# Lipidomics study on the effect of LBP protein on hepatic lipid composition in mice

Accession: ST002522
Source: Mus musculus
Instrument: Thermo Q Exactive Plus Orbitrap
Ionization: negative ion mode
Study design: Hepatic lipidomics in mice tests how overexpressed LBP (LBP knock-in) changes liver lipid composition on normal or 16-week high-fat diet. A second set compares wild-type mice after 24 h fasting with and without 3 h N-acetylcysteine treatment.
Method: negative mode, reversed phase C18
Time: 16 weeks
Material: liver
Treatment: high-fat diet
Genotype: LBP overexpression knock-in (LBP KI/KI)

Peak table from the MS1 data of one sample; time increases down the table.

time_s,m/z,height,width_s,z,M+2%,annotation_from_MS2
484,804.4752,4.6e5,10,1,-,C42H72NNaO10P-
484,872.4620,3.3e5,10,1,20,
485,853.5592,3.9e5,6,1,-,
489,800.5403,2.6e6,13,1,15,PC 34:3; C42H78NO8P [M+HCOO]-
489,859.5294,1.7e6,6,1,14,
489,868.5265,6.8e5,13,1,-,
489,808.5087,5.0e5,11,1,-,PS 38:5; C44H76NO10P [M-H]-
492,850.5552,9.4e6,7,1,15,PC 38:6; C46H80NO8P [M+HCOO]-
492,918.5426,2.2e6,7,1,16,C48H82NNaO12P-
492,986.5300,9.3e5,7,1,20,
492,786.5034,6.0e5,10,1,13,PE 40:8; C45H74NO8P [M-H]-
492,733.5459,5.1e5,7,1,-,
492,1054.5168,3.8e5,7,1,20,
495,825.5438,7.1e5,7,-,-,
496,736.4880,1.5e6,7,1,9,
496,804.4755,4.2e5,7,-,-,
499,760.4879,1.1e6,6,1,-,C43H71NO8P-
500,745.4992,1.5e6,6,1,11,
502,859.5292,2.8e6,7,1,14,
502,927.5168,4.9e5,7,1,-,
502,694.4259,3.9e5,7,1,-,C34H65NO11P-
502,664.4158,3.6e5,6,1,-,
502,853.5596,3.3e5,7,1,-,
505,826.5558,4.8e6,8,1,13,
505,894.5424,1.2e6,7,1,17,
505,962.5296,4.8e5,8,1,18,
506,812.5407,3.3e5,6,1,-,
507,885.5451,1.4e6,7,1,14,
507,871.5292,1.3e6,7,1,15,
509,712.4884,3.7e5,7,1,-,PE 34:3; C39H72NO8P [M-H]-
510,876.5712,9.2e5,7,1,24,PC 40:7; C48H82NO8P [M+HCOO]-
512,762.5037,1.4e6,7,1,14,
512,830.4912,4.1e5,7,1,-,
513,773.5294,1.9e6,7,1,13,C42H79O10P [M-H]-
513,316.9456,6.4e5,236,-,-,
513,841.5164,3.4e5,7,-,-,
513,736.4879,3.3e5,7,1,-,PE 36:5; C41H72NO8P [M-H]-
516,800.5403,3.6e6,7,1,15,PC 34:3; C42H78NO8P [M+HCOO]-
516,815.5269,1.3e6,6,1,19,
516,868.5269,9.8e5,6,1,-,
516,936.5150,5.1e5,6,1,-,
516,883.5142,3.4e5,4,1,-,
519,788.5404,3.7e5,7,1,-,PC 33:2; C41H78NO8P [M+HCOO]-
520,1054.5168,7.8e5,11,1,24,
520,988.5368,5.8e5,10,-,-,
521,850.6506,5.4e5,6,-,-,
521,996.4849,4.8e5,8,-,-,
523,850.5550,8.4e7,7,1,17,PC 38:6; C46H80NO8P [M+HCOO]-
523,918.5425,8.7e6,8,1,17,C48H82NNaO12P-
523,1656.1114,1.5e6,6,1,62,
523,840.5267,1.2e6,8,1,38,
523,206.9707,1.0e6,24,-,-,
523,212.6387,9.6e5,7,2,-,
523,980.5123,7.9e5,8,1,-,
523,1724.0968,6.7e5,7,1,-,
523,790.5332,6.2e5,7,1,-,
523,902.5177,5.1e5,8,1,-,
523,908.5135,5.1e5,11,-,-,
523,212.8895,4.9e5,7,-,-,
523,212.6452,4.3e5,7,-,-,
524,986.5301,2.5e6,10,1,-,
524,909.5473,1.9e6,6,1,16,PI 40:6; C49H83O13P [M-H]-
524,738.5030,5.4e5,7,1,-,PE 36:4; C41H74NO8P [M-H]-
524,1048.5004,4.0e5,8,1,-,
527,224.8016,4.6e5,29,-,-,
527,293.1737,4.0e5,24,-,-,C17H25O4-
528,876.5707,9.7e6,7,1,16,PC 40:7; C48H82NO8P [M+HCOO]-
528,944.5583,1.9e6,7,1,18,C50H84NNaO12P-
528,1012.5457,7.5e5,6,1,25,
530,747.5614,1.4e7,7,1,11,
530,815.5488,3.6e6,7,1,13,
530,951.5225,5.4e5,8,1,-,
530,877.5204,3.3e5,5,1,-,
531,883.5351,1.5e6,8,1,-,
531,737.5327,7.7e5,5,1,38,
531,394.8878,5.4e5,13,-,-,
531,505.3476,4.7e5,4,-,-,
531,226.7992,3.5e5,17,-,-,
533,265.1460,1.0e6,12,1,-,
533,242.9415,4.6e5,14,-,-,
534,834.5244,6.3e6,10,1,22,PS 40:6; C46H78NO10P [M-H]-
534,856.5059,1.6e6,7,1,15,C46H76NNaO10P-
534,924.4935,9.1e5,7,1,19,
534,248.9586,5.4e5,13,-,-,
534,316.9455,5.2e5,13,-,-,
534,378.9157,4.4e5,11,-,-,
534,992.4819,4.3e5,7,1,-,
534,384.9328,3.6e5,13,-,-,
535,310.9287,3.3e5,13,-,-,
537,316.7367,9.1e5,11,-,-,
537,318.7349,4.2e5,12,-,-,
538,844.5268,7.5e5,4,-,-,
538,898.4768,6.6e5,11,-,-,
539,776.5402,4.1e6,7,1,13,
539,830.4904,2.5e6,9,1,-,
539,954.5354,1.8e6,11,-,-,
539,1021.5187,6.1e5,12,1,-,
541,762.5030,4.0e7,7,1,14,
541,816.5254,5.7e5,10,-,-,
542,885.5441,1.7e8,8,1,16,
542,826.5554,9.5e7,7,1,14,
542,221.3860,2.0e6,8,2,-,
542,1667.1000,1.8e6,5,1,50,
542,1608.1089,1.3e6,5,1,36,
542,231.9296,1.1e6,16,-,-,
542,221.6369,1.1e6,8,-,-,
542,206.6387,1.1e6,7,-,-,
542,1544.0578,9.0e5,7,1,65,
542,221.3930,9.0e5,8,-,-,
542,1773.0944,6.2e5,5,-,-,
542,206.6448,6.1e5,5,-,-,
542,206.8896,5.5e5,7,-,-,
542,221.6436,5.0e5,8,-,-,
542,1650.0567,4.6e5,5,-,-,
542,301.5440,4.3e5,23,-,-,
544,953.5320,3.6e6,11,-,-,
544,911.5610,1.2e6,7,1,-,PI 40:5; C49H85O13P [M-H]-
544,301.5384,8.3e5,8,-,-,
544,955.5383,6.7e5,11,-,-,
544,956.5122,3.7e5,11,-,-,
544,766.5362,3.4e5,8,-,-,
545,894.5421,4.2e6,11,1,15,
545,499.3607,5.7e5,65,1,-,C28H51O7-
545,817.5305,4.1e5,8,-,-,
546,962.5297,9.0e5,12,1,-,
548,852.5704,2.2e7,7,1,16,PC 38:5; C46H82NO8P [M+HCOO]-
548,788.5186,1.8e7,7,1,14,
548,856.5057,2.3e6,7,1,-,
549,920.5578,3.4e6,7,1,16,
549,988.5455,1.1e6,6,1,-,
549,924.4927,7.1e5,6,1,-,
550,815.5001,4.1e5,7,-,-,
552,747.5136,5.8e6,8,1,11,
552,861.5448,5.8e6,7,1,15,PI 36:2; C45H83O13P [M-H]-
552,878.5112,5.5e5,8,-,-,
552,876.5702,4.1e5,5,-,-,
553,810.5239,1.8e7,10,1,13,
553,1568.0771,3.7e5,8,1,56,
554,802.5556,1.0e8,8,1,13,
554,870.5423,7.4e6,9,1,15,
554,1560.1115,1.9e6,6,1,53,
554,200.6388,1.2e6,8,2,-,
554,792.5265,1.2e6,8,1,64,
554,1628.0996,6.2e5,7,1,49,
554,200.8896,6.0e5,7,-,-,
554,742.5325,5.7e5,7,1,-,
554,200.6447,5.3e5,7,2,-,
554,948.4863,4.8e5,9,1,-,
554,854.5180,4.7e5,7,1,-,
556,932.5124,5.9e5,9,1,-,
556,860.5133,3.5e5,9,-,-,
557,938.5303,1.7e6,9,1,20,
557,1006.5176,4.9e5,11,1,-,
559,749.5766,7.1e5,7,1,-,SM 34:0;O2; C39H81N2O6P [M+HCOO]-
559,864.5709,6.3e5,6,1,-,PC 39:6; C47H82NO8P [M+HCOO]-
560,828.5713,1.6e7,7,1,15,
560,896.5580,2.7e6,7,1,17,
560,744.5589,9.7e5,7,1,-,C41H78NO10-
560,964.5455,9.2e5,7,1,-,
561,884.4306,4.1e5,6,1,17,
561,1522.0745,3.2e5,6,1,-,
563,738.5035,4.2e7,7,1,12,
563,806.4908,6.0e6,7,1,12,
563,874.4776,2.0e6,7,1,14,
563,942.4650,7.3e5,6,1,23,
563,868.4596,6.3e5,6,1,-,
563,796.4625,4.2e5,7,1,41,
563,1478.0136,3.6e5,6,1,-,C82H147N2O16P2-
563,936.4488,3.4e5,7,1,-,
564,316.7367,8.6e5,10,-,-,
564,786.5244,5.1e5,10,1,-,PS 36:2; C42H78NO10P [M-H]-
564,318.7350,4.0e5,10,-,-,
567,900.4933,2.0e6,7,1,18,
567,968.4808,7.9e5,7,1,16,
567,840.5711,5.4e5,7,1,-,
567,822.4774,4.6e5,5,1,42,
567,962.4638,4.0e5,7,1,-,
568,764.5188,3.9e7,7,1,13,
568,832.5062,6.2e6,7,1,-,
568,911.5608,9.6e5,7,1,-,PI 40:5; C49H85O13P [M-H]-
568,894.4758,5.6e5,7,1,-,
568,910.4478,4.3e5,7,1,-,
570,887.5602,2.5e7,6,1,15,
570,955.5485,2.0e6,7,1,18,C48H85NaO15P-
570,773.5292,1.8e6,6,1,16,PG 36:2; C42H79O10P [M-H]-
570,920.5579,9.8e5,7,1,-,
570,1023.5340,4.7e5,6,1,-,
571,852.5709,6.3e6,7,1,-,PC 38:5; C46H82NO8P [M+HCOO]-
571,788.5189,5.5e5,7,1,-,C45H75NO8P-
572,828.5713,3.9e7,7,1,14,
572,896.5582,5.9e6,7,1,17,
572,958.5289,4.8e5,7,1,-,
572,1613.1449,4.3e5,4,-,-,
572,207.1427,4.3e5,7,-,-,
572,974.5026,3.7e5,7,1,-,
574,964.5457,1.8e6,8,1,19,
574,818.5432,7.6e5,7,1,41,
574,1032.5330,5.8e5,8,1,-,
575,714.5036,9.5e6,7,1,10,
575,746.5092,1.9e6,7,1,14,
575,782.4909,1.4e6,7,1,12,
575,790.5593,6.8e5,5,1,-,
575,850.4781,4.8e5,7,1,-,
575,814.4967,3.5e5,5,1,-,
576,899.5620,9.6e5,7,1,15,
576,878.5864,4.8e5,8,1,-,PC 40:6; C48H84NO8P [M+HCOO]-
578,854.5866,4.9e6,8,1,15,PC 38:4; C46H84NO8P [M+HCOO]-
578,840.5713,1.8e6,7,1,15,
578,922.5739,1.1e6,7,1,14,
578,776.5185,6.6e5,6,1,16,PE 39:6; C44H76NO8P [M-H]-
578,990.5612,4.4e5,7,1,-,
578,908.5579,4.1e5,6,1,-,
578,1452.8490,3.6e5,6,1,-,
579,1426.8339,1.1e6,7,1,39,
579,836.5395,3.9e5,8,1,-,C46H79NO10P-
581,740.5195,9.2e6,7,1,13,
581,808.5069,2.3e6,6,1,-,
581,876.4934,8.5e5,7,1,-,
581,772.5243,4.7e5,7,-,-,
581,944.4809,3.8e5,6,1,-,
582,812.5390,7.3e5,11,1,13,
583,316.7367,1.0e6,11,-,-,
583,318.7349,4.8e5,11,-,-,
586,316.9456,6.1e5,17,1,-,
586,248.9587,5.7e5,18,-,-,
586,812.5776,4.9e5,7,1,-,C44H82NO7P [M+HCOO]-
586,394.8880,4.8e5,18,-,-,
586,378.9158,4.3e5,15,-,-,
586,242.9416,4.1e5,33,-,-,
586,452.9197,3.9e5,11,-,-,
588,384.9327,4.1e5,14,-,-,
589,838.5918,6.1e5,7,1,-,
589,900.4934,5.6e5,7,1,-,
590,764.5191,4.8e6,7,1,-,
590,913.5765,2.0e6,7,1,16,
590,816.5717,1.3e6,7,1,-,PC 35:2; C43H82NO8P [M+HCOO]-
590,832.5067,1.1e6,7,1,-,
590,884.5585,3.5e5,5,-,-,C45H84NNaO12P-
592,887.5602,5.4e6,7,1,17,PI 38:3; C47H85O13P [M-H]-
592,955.5483,6.7e5,7,1,-,
593,740.5193,1.9e6,7,1,14,
593,854.5867,1.8e6,8,1,15,PC 38:4; C46H84NO8P [M+HCOO]-
594,878.5863,3.0e7,7,1,17,C48H84NO8P [M+HCOO]-
594,946.5739,5.3e6,8,1,21,C50H86NNaO12P-
594,1014.5613,2.0e6,8,1,19,
594,1082.5476,7.3e5,8,1,21,
594,868.5580,6.9e5,7,1,51,
594,1008.5457,4.3e5,8,1,17,
594,936.5450,4.2e5,8,1,52,
594,219.6466,3.5e5,7,-,-,
594,904.6020,3.3e5,7,1,-,
596,790.5351,8.8e5,7,1,15,PE 40:6; C45H78NO8P [M-H]-
597,722.5088,4.5e6,7,1,12,C41H73NO7P-
597,790.4955,1.0e6,5,1,11,
597,858.4824,4.2e5,5,1,-,
598,766.5347,1.9e6,7,1,-,
598,752.5192,1.3e6,5,1,14,
598,834.5226,5.9e5,7,1,-,
598,820.5076,3.4e5,5,-,-,
600,748.5242,1.1e6,8,1,14,C43H76NO7P [M-H]-
600,384.9327,3.7e5,11,-,-,
600,452.9197,3.4e5,10,-,-,
601,316.7367,1.0e6,8,-,-,
601,838.5556,6.6e5,11,1,15,
601,318.7349,4.1e5,10,-,-,
604,778.5558,1.6e7,7,1,13,
604,846.5427,3.4e6,7,1,14,
604,914.5303,1.4e6,6,1,15,
604,982.5172,6.1e5,7,1,-,
604,768.5274,4.8e5,7,1,-,
605,863.5628,1.0e6,5,1,14,PI 36:1; C45H85O13P [M-H]-
605,256.9531,6.4e5,57,-,-,
607,775.5925,2.8e6,5,1,11,C42H84N2O8P-
607,843.5812,6.3e5,5,1,-,C43H85N2NaO10P-
608,940.5452,2.6e6,7,1,15,
608,1008.5325,7.6e5,5,1,23,
608,862.5286,4.7e5,6,-,-,
608,842.5867,4.1e5,5,-,-,
608,1002.5144,4.0e5,7,1,-,
609,872.5578,9.4e6,8,1,15,
609,794.5423,1.2e6,8,1,41,
609,934.5277,7.8e5,7,1,-,
609,913.5761,6.0e5,7,1,-,PI 40:4; C49H87O13P [M-H]-
609,950.5014,5.5e5,6,1,-,
609,1632.1299,5.3e5,6,1,70,
609,856.5347,4.4e5,7,1,-,
609,744.5516,3.7e5,7,1,-,
609,888.5317,3.4e5,8,-,-,
611,804.5710,9.1e7,7,1,13,
611,1564.1424,1.7e6,7,1,51,
611,201.1426,1.0e6,7,2,-,
611,201.3934,5.1e5,7,-,-,
611,201.1485,5.0e5,8,-,-,
612,1614.1567,1.3e6,6,1,50,
612,301.5406,4.9e5,4,-,-,
612,1683.1457,3.3e5,6,-,-,
614,790.5343,2.3e7,7,1,15,C45H78NO8P [M-H]-
614,816.5493,4.5e5,7,-,-,
614,213.6530,4.4e5,7,-,-,
615,854.5858,8.2e7,7,1,16,PC 38:4; C46H84NO8P [M+HCOO]-
615,880.6011,1.6e6,7,1,15,PC 40:5; C48H86NO8P [M+HCOO]-
615,1664.1726,1.3e6,5,1,52,
615,858.5209,1.1e6,10,1,25,
615,213.6464,9.3e5,7,-,-,
615,844.5572,8.2e5,8,1,44,
615,984.5431,6.4e5,7,1,-,
615,213.8973,5.1e5,7,-,-,
615,1601.1235,5.0e5,5,-,-,
615,906.5484,3.4e5,8,1,-,
615,1000.5161,3.4e5,7,1,-,
616,922.5733,6.8e6,10,1,17,C48H86NNaO12P-
618,990.5610,1.5e6,8,1,16,
618,1058.5473,5.3e5,7,1,18,
618,912.5434,3.5e5,8,1,-,
619,788.5405,5.5e5,12,1,-,
620,316.9454,5.2e5,7,-,-,
620,394.8878,4.3e5,7,-,-,
622,582.5067,6.4e6,7,1,8,C35H68NO5-
622,664.4132,2.3e6,5,1,-,
622,572.4781,2.2e6,5,1,37,
622,599.4974,7.7e5,5,-,-,
622,248.9585,4.9e5,7,-,-,
622,242.9415,3.8e5,8,-,-,
622,384.9324,3.7e5,7,-,-,
625,748.5237,5.1e5,7,1,-,C43H76NO7P [M-H]-
625,1035.5530,4.6e5,10,-,-,
626,830.5867,7.4e7,7,1,15,PC 36:2; C44H84NO8P [M+HCOO]-
626,898.5739,9.4e6,8,1,16,C46H86NNaO12P-
626,966.5615,2.4e6,10,1,19,
626,1616.1736,1.3e6,6,1,62,
626,820.5584,1.2e6,8,1,39,
626,207.6466,8.6e5,7,2,-,
626,960.5437,6.4e5,10,1,23,
626,888.5444,5.8e5,10,1,44,
626,1684.1607,5.6e5,7,1,62,
626,882.5483,5.1e5,8,1,18,
626,976.5169,4.8e5,10,1,36,
626,207.8973,4.1e5,7,-,-,
626,207.6528,3.8e5,7,-,-,
626,1028.5306,3.7e5,10,1,19,
626,914.5466,3.7e5,7,1,-,
626,847.5757,3.3e5,8,1,-,
627,770.5639,4.5e5,7,1,-,
629,1034.5480,8.0e5,11,-,-,
629,1102.5350,3.2e5,11,1,-,
630,784.5059,1.0e6,7,-,-,
631,716.5191,7.1e6,6,1,13,
634,766.5337,1.5e8,6,1,13,
634,834.5214,1.3e7,9,1,14,
634,1534.0738,3.0e6,6,1,47,
634,1556.0556,1.1e6,7,1,46,
634,896.4917,1.1e6,9,1,26,
634,912.4644,1.0e6,7,1,16,
634,864.5021,6.0e5,9,1,-,
634,851.5077,5.0e5,10,-,-,
634,850.4940,4.2e5,9,-,-,
634,953.4679,3.9e5,6,1,38,
634,1624.0422,3.6e5,7,1,51,
636,902.5084,3.4e6,10,1,13,
636,792.5495,2.3e6,7,1,18,PE 40:5; C45H80NO8P [M-H]-
636,824.4927,6.6e5,10,1,48,
636,964.4785,5.2e5,10,1,-,
637,970.4954,1.2e6,11,1,-,
637,316.7365,8.7e5,11,-,-,
637,980.4529,4.3e5,9,1,28,
637,318.7348,4.2e5,13,-,-,
637,301.5414,3.4e5,10,-,-,
639,1038.4836,3.5e5,11,1,-,
641,880.6024,2.7e6,7,1,18,
641,1480.8805,1.0e6,7,1,42,
641,948.5894,6.7e5,5,1,21,
643,924.5899,4.6e6,7,1,19,C48H88NNaO12P-
643,992.5774,1.7e6,7,1,18,
643,846.5738,6.5e5,7,1,43,
643,1060.5639,6.1e5,7,1,23,
643,914.5605,4.0e5,7,1,40,
643,986.5605,3.4e5,7,1,-,
644,856.6023,2.5e7,7,1,15,PC 38:3; C46H86NO8P [M+HCOO]-
646,1454.8649,4.4e6,7,1,36,
646,818.5878,7.7e5,7,1,12,
647,742.5350,2.2e7,6,1,12,
647,810.5224,4.5e6,7,1,14,
647,774.5399,1.8e6,7,1,-,
647,878.5093,1.4e6,7,1,14,
647,1522.8514,5.7e5,7,1,34,
647,800.4938,4.3e5,7,1,30,
647,872.4921,3.6e5,7,1,-,
648,750.5399,1.4e6,7,1,13,
648,946.4963,5.5e5,7,1,-,
648,584.5226,4.0e5,7,1,-,
650,868.6024,5.8e5,7,1,20,PC 39:4; C47H86NO8P [M+HCOO]-
650,764.5771,4.1e5,7,1,14,
650,666.4291,3.5e5,7,-,-,
653,790.5927,5.8e5,8,1,14,
657,316.7368,1.1e6,30,-,-,
658,780.5507,3.5e5,8,1,17,
659,378.9158,5.7e5,32,1,-,
659,452.9199,5.2e5,30,-,-,
659,520.9068,3.9e5,28,1,-,
659,310.9288,3.9e5,33,-,-,
